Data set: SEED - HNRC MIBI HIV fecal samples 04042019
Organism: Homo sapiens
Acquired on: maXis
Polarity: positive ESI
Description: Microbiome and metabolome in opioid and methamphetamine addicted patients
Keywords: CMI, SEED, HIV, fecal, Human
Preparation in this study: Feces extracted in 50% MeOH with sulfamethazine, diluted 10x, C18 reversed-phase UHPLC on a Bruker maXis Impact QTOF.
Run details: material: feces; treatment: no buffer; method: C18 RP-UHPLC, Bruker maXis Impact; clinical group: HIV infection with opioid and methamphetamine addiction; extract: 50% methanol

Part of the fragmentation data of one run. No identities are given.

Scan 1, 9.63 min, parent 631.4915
Small, below 15%:
95.086; 106.048; 109.098; 135.115; 145.060; 146.065; 163.069; 209.116; 223.204; 224.209; 237.219; 238.224; 253.234; 266.246; 267.249; 294.240; 295.245; 320.229; 331.225; 335.220; 336.223; 337.232; 339.248; 347.219; 348.222; 350.240; 351.248; 352.254; 353.264; 355.260; 381.274; 628.461; 629.590
Medium, 15-50%:
349.235
Large, above 50% of base peak:
629.475; 631.490

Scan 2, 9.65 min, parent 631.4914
Small, below 15%:
106.049; 145.060; 223.205; 235.128; 237.220; 238.224; 266.246; 294.242; 295.245; 331.225; 335.217; 337.233; 350.238; 351.248; 353.267; 382.281; 628.464
Medium, 15-50%:
349.234
Large, above 50% of base peak:
629.475; 631.490

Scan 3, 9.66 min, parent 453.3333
Small, below 15%:
86.094; 121.100; 188.039; 450.293
Medium, 15-50%:
453.333
Large, above 50% of base peak:
187.036

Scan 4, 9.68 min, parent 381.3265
Small, below 15%:
121.063; 158.081; 159.087; 171.092; 172.098; 173.100; 185.108; 199.121; 227.155; 252.188; 255.188; 378.373; 379.380
Large, above 50% of base peak:
381.327

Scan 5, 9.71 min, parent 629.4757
Small, below 15%:
106.049; 107.084; 145.059; 179.142; 209.114; 223.204; 235.131; 237.220; 247.130; 249.146; 277.212; 280.228; 294.239; 303.230; 319.221; 331.224; 332.230; 333.201; 335.217; 337.238; 337.271; 342.317; 345.203; 346.206; 347.221; 348.224; 350.239; 351.248; 352.253; 353.268; 501.354; 564.489; 626.484
Medium, 15-50%:
627.459
Large, above 50% of base peak:
349.235; 629.475

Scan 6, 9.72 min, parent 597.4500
Small, below 15%:
83.085; 95.084; 97.099; 109.101; 121.104; 123.115; 136.118; 142.936; 147.116; 164.920; 195.098; 257.226; 277.215; 280.240; 283.243; 299.200; 303.231; 308.338; 319.224; 320.227; 321.243; 329.242; 429.335; 497.363; 577.526; 578.368; 594.430; 594.475; 595.427; 595.538
Medium, 15-50%:
318.212
Large, above 50% of base peak:
317.208; 597.448

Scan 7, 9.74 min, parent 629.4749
Small, below 15%:
93.067; 133.101; 161.131; 179.139; 209.115; 210.117; 249.147; 277.214; 303.229; 308.327; 317.204; 318.210; 319.229; 323.250; 331.224; 332.228; 333.200; 333.233; 337.272; 345.201; 346.204; 347.217; 348.219; 350.237; 351.249; 352.251; 353.265; 429.337; 501.359; 564.495; 613.481; 626.486; 627.576
Medium, 15-50%:
349.235; 627.461
Large, above 50% of base peak:
629.475

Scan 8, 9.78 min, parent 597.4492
Small, below 15%:
149.131; 164.919; 299.199; 303.231; 315.193; 318.211; 319.222; 320.227; 497.362; 498.360
Large, above 50% of base peak:
317.208; 597.449

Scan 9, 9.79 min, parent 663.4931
Small, below 15%:
128.031; 334.233; 335.238; 403.257; 421.268; 422.271; 435.283; 530.454; 558.448; 559.449; 576.460; 577.464; 578.466; 601.490; 645.482; 646.483; 660.494; 661.502
Large, above 50% of base peak:
663.492

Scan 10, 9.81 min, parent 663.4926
Small, below 15%:
128.031; 334.235; 335.241; 403.257; 421.267; 422.271; 435.277; 530.454; 558.450; 559.454; 576.461; 577.464; 578.463; 601.492; 645.481; 646.486; 660.496; 661.503
Large, above 50% of base peak:
663.492

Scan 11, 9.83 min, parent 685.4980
Small, below 15%:
287.194; 333.243; 334.241; 413.240; 414.299; 540.537; 625.477; 655.463; 656.465; 683.515
Large, above 50% of base peak:
685.502

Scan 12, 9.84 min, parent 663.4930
Small, below 15%:
128.030; 334.235; 335.239; 337.274; 403.258; 421.268; 422.270; 435.282; 530.453; 558.444; 576.460; 577.466; 578.468; 601.491; 645.484; 646.485; 661.503
Large, above 50% of base peak:
663.493

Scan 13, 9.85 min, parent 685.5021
Small, below 15%:
101.070; 287.196; 333.238; 334.243; 413.241; 414.299; 625.472; 655.467; 656.464; 683.495
Large, above 50% of base peak:
685.501

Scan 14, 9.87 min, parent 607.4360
Small, below 15%:
83.082; 95.085; 107.085; 119.086; 123.078; 123.118; 139.112; 142.936; 149.132; 161.132; 164.922; 165.127; 193.121; 249.147; 260.140; 277.217; 301.212; 306.276; 317.205; 318.218; 319.224; 321.241; 322.245; 325.212; 327.189; 327.228; 328.235; 332.227; 509.355; 604.477; 604.574
Medium, 15-50%:
330.211; 331.223; 333.240; 605.466
Large, above 50% of base peak:
329.208

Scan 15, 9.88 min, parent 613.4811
Small, below 15%:
209.113; 294.247; 318.215; 319.224; 321.240; 331.223; 332.227; 333.239; 334.243; 335.254; 595.478; 610.459; 610.556
Large, above 50% of base peak:
611.465; 613.480

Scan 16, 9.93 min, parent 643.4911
Small, below 15%:
106.049; 145.060; 163.071; 233.150; 237.220; 238.224; 261.144; 262.148; 266.247; 267.249; 294.241; 295.246; 312.253; 313.255; 330.264; 344.224; 349.235; 350.237; 351.247; 381.275; 382.276; 399.283; 578.514; 579.514; 623.498; 640.465; 640.605
Medium, 15-50%:
641.475
Large, above 50% of base peak:
643.491

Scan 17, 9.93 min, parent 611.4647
Small, below 15%:
133.061; 135.113; 161.130; 209.112; 219.206; 237.222; 261.149; 266.246; 275.159; 294.242; 312.251; 317.209; 318.221; 319.221; 321.239; 327.227; 328.237; 329.210; 329.243; 330.215; 332.228; 333.239; 334.241; 335.253; 336.258; 355.267; 369.275; 501.467; 513.390; 595.473; 608.449; 609.369
Medium, 15-50%:
331.224; 609.453; 609.475
Large, above 50% of base peak:
611.464

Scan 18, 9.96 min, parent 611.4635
Small, below 15%:
135.116; 137.132; 209.115; 237.222; 259.163; 266.249; 267.249; 294.241; 303.226; 312.250; 313.214; 317.208; 318.218; 319.222; 321.244; 323.256; 327.231; 328.233; 329.206; 330.213; 330.248; 332.227; 333.236; 334.240; 335.255; 355.260; 369.216; 501.467; 513.391; 608.464; 608.526
Medium, 15-50%:
329.244; 609.457; 609.476
Large, above 50% of base peak:
331.224; 611.463

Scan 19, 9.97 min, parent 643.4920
Small, below 15%:
145.059; 237.220; 261.145; 266.249; 294.241; 312.253; 347.216; 349.235; 350.237; 578.510; 579.513; 640.467; 640.602; 641.475
Large, above 50% of base peak:
643.491

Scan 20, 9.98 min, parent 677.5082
Small, below 15%:
128.031; 348.250; 417.272; 435.283; 436.287; 538.521; 539.521; 544.470; 572.466; 590.476; 591.481; 592.482; 615.513; 659.499; 660.498; 675.520
Large, above 50% of base peak:
677.509

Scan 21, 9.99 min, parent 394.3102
Small, below 15%:
143.068; 167.073; 168.080; 180.082; 181.084; 182.095; 184.075; 185.081; 186.090; 187.094; 194.096; 196.111; 198.089; 208.111; 220.110; 221.118; 352.291; 376.301; 377.303
Large, above 50% of base peak:
394.310

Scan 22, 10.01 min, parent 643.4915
Small, below 15%:
237.220; 346.211; 347.217; 349.235; 578.510; 579.518; 640.469; 640.603; 641.475
Large, above 50% of base peak:
643.491

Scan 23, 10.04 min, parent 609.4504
Small, below 15%:
95.086; 109.103; 149.129; 161.131; 171.117; 194.027; 209.113; 264.268; 282.275; 301.214; 317.211; 319.223; 321.238; 326.086; 327.087; 327.225; 329.208; 330.206; 332.227; 333.237; 334.241; 335.218; 335.253; 336.221; 349.241; 350.241; 592.382; 593.383; 594.384; 595.474; 606.470
Medium, 15-50%:
607.471
Large, above 50% of base peak:
331.224; 609.449

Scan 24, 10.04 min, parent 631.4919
Small, below 15%:
71.046; 95.085; 149.134; 209.112; 235.134; 237.148; 249.144; 250.144; 265.252; 317.204; 331.223; 332.231; 337.236; 337.275; 339.252; 345.207; 346.207; 347.219; 348.225; 350.238; 351.247; 353.265; 354.269; 373.239; 503.369; 578.522; 628.610; 629.312; 629.600
Medium, 15-50%:
349.235; 628.497; 629.476
Large, above 50% of base peak:
631.491

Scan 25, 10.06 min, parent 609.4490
Small, below 15%:
209.115; 301.213; 321.239; 326.085; 329.208; 330.212; 332.227; 333.235; 509.361; 592.385; 606.475; 607.471
Large, above 50% of base peak:
331.224; 609.449

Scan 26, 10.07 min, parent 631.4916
Small, below 15%:
145.099; 149.093; 209.114; 210.116; 223.131; 234.160; 235.128; 249.144; 264.264; 293.210; 305.244; 317.206; 331.224; 332.228; 334.248; 335.257; 339.251; 346.205; 347.216; 348.222; 350.242; 351.245; 352.260; 353.265; 354.267; 503.369; 578.517; 627.500; 628.750; 629.606
Medium, 15-50%:
349.236; 628.497; 629.477
Large, above 50% of base peak:
631.492

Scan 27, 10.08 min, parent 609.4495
Small, below 15%:
301.213; 326.082; 329.209; 330.212; 332.228; 333.237; 509.360; 606.474; 607.468
Large, above 50% of base peak:
331.224; 609.449

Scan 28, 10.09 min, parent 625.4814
Small, below 15%:
166.098; 175.110; 180.111; 189.124; 205.119; 209.113; 219.135; 233.150; 234.155; 259.203; 261.145; 273.144; 275.160; 287.161; 331.220; 331.954; 332.232; 333.235; 334.246; 345.202; 347.218; 349.232; 393.969; 413.979; 415.972; 455.986; 475.994; 477.990; 540.006; 541.011; 558.017
Medium, 15-50%:
330.217; 623.033; 623.463
Large, above 50% of base peak:
622.030; 625.480

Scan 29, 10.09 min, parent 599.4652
Small, below 15%:
93.069; 95.084; 108.086; 109.102; 121.101; 125.095; 133.100; 139.110; 161.133; 163.145; 195.099; 264.268; 299.197; 303.228; 305.249; 317.162; 318.211; 319.216; 320.227; 345.212; 347.219; 499.375; 500.371; 582.477; 597.452
Large, above 50% of base peak:
317.208; 599.465

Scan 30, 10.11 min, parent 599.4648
Small, below 15%:
93.071; 95.083; 121.098; 123.114; 135.117; 139.111; 147.116; 149.094; 159.114; 195.099; 264.271; 293.241; 299.195; 303.226; 305.243; 318.212; 319.222; 320.220; 324.295; 347.216; 499.379; 500.378; 596.519; 597.454
Large, above 50% of base peak:
317.208; 599.464

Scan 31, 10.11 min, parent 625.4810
Small, below 15%:
166.095; 175.109; 180.111; 189.123; 205.117; 209.114; 219.135; 233.149; 234.156; 259.203; 261.144; 275.159; 280.263; 308.256; 316.237; 330.217; 331.221; 331.953; 333.236; 334.246; 345.203; 347.219; 349.235; 393.971; 413.972; 455.986; 475.994; 477.991; 540.007; 541.010; 558.014
Medium, 15-50%:
332.232; 623.034; 623.465
Large, above 50% of base peak:
622.029; 625.481

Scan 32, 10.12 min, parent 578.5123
Small, below 15%:
105.069; 109.101; 119.084; 121.100; 123.117; 149.130; 151.111; 159.113; 161.129; 177.126; 195.140; 265.252; 277.218; 278.285; 280.301; 296.250; 302.283; 308.223; 334.234; 459.387; 557.469; 558.475; 564.538; 575.455; 575.586; 576.597
Medium, 15-50%:
576.459
Large, above 50% of base peak:
578.512

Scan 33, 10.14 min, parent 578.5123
Small, below 15%:
83.083; 95.085; 107.086; 109.100; 119.083; 125.094; 133.099; 135.117; 145.102; 149.129; 153.126; 155.105; 265.252; 278.285; 280.298; 296.295; 298.311; 302.288; 334.235; 348.257; 348.284; 546.538; 557.494; 560.504; 564.535; 565.540; 575.423; 575.466; 575.587; 576.591
Medium, 15-50%:
576.460
Large, above 50% of base peak:
578.511

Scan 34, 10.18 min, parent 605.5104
Small, below 15%:
95.084; 109.101; 119.084; 131.084; 137.132; 149.133; 159.114; 161.131; 187.153; 260.137; 279.231; 301.214; 303.229; 305.247; 314.284; 322.243; 323.196; 324.257; 325.214; 326.215; 327.233; 328.260; 330.213; 331.224; 333.206; 347.217; 403.357; 489.391; 511.378; 585.485; 602.486
Medium, 15-50%:
321.239; 323.254; 603.493
Large, above 50% of base peak:
329.208; 605.511

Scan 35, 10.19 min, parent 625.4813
Small, below 15%:
165.088; 175.109; 180.112; 189.124; 205.118; 209.114; 219.135; 233.151; 248.138; 259.203; 262.151; 275.162; 276.167; 289.177; 316.235; 331.225; 331.954; 332.231; 333.236; 334.243; 345.237; 347.218; 393.971; 413.978; 415.974; 455.988; 475.993; 477.989; 540.006; 541.014; 558.019; 623.031; 623.466
Medium, 15-50%:
261.145; 622.028
Large, above 50% of base peak:
625.480

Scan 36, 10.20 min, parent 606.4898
Small, below 15%:
81.068; 95.084; 123.115; 131.087; 135.117; 147.115; 161.130; 165.089; 175.149; 260.136; 275.194; 279.231; 301.212; 303.227; 321.240; 322.242; 323.197; 324.260; 325.211; 328.259; 330.211; 332.226; 333.203; 347.216; 403.356; 511.373; 571.467; 585.486; 586.487; 604.498; 604.599
Medium, 15-50%:
323.256; 331.224; 603.491
Large, above 50% of base peak:
329.208; 606.488

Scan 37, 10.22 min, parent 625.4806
Small, below 15%:
96.016; 165.088; 175.108; 180.111; 189.124; 205.119; 209.113; 219.134; 233.150; 248.137; 259.202; 262.148; 275.161; 289.175; 316.238; 331.222; 331.953; 332.232; 333.235; 334.246; 345.244; 347.218; 393.971; 413.978; 455.988; 475.996; 477.995; 525.389; 540.006; 541.013; 558.019; 623.032; 623.464
Medium, 15-50%:
261.146; 622.030
Large, above 50% of base peak:
625.481

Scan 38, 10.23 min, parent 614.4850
Small, below 15%:
264.268; 267.137; 282.282; 303.224; 315.194; 317.208; 319.229; 320.229; 321.238; 322.237; 323.250; 324.202; 325.206; 329.209; 330.211; 332.226; 333.330; 334.242; 335.254; 336.296; 357.277; 469.372; 576.573; 597.447; 612.564
Large, above 50% of base peak:
331.223; 333.239; 611.464; 612.470; 614.484

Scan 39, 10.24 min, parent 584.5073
Small, below 15%:
81.069; 95.084; 109.102; 119.086; 123.116; 137.095; 161.129; 175.146; 247.239; 265.252; 280.265; 282.279; 298.310; 300.286; 301.216; 302.283; 303.290; 304.262; 305.261; 306.241; 307.283; 310.314; 324.291; 484.378; 485.384; 524.498; 564.534; 565.545; 568.403; 570.477; 581.365; 581.455
Medium, 15-50%:
306.278; 569.476; 582.523
Large, above 50% of base peak:
568.473

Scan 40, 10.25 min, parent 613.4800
Small, below 15%:
109.101; 159.117; 163.146; 207.133; 215.177; 264.268; 266.283; 267.132; 284.292; 294.315; 315.229; 317.212; 319.224; 321.238; 322.242; 323.255; 324.203; 325.204; 329.208; 330.211; 332.226; 334.243; 335.251; 355.064; 357.279; 358.283; 469.361; 576.573; 596.537; 609.484; 610.556
Medium, 15-50%:
331.224; 333.240; 610.482
Large, above 50% of base peak:
611.465; 613.479
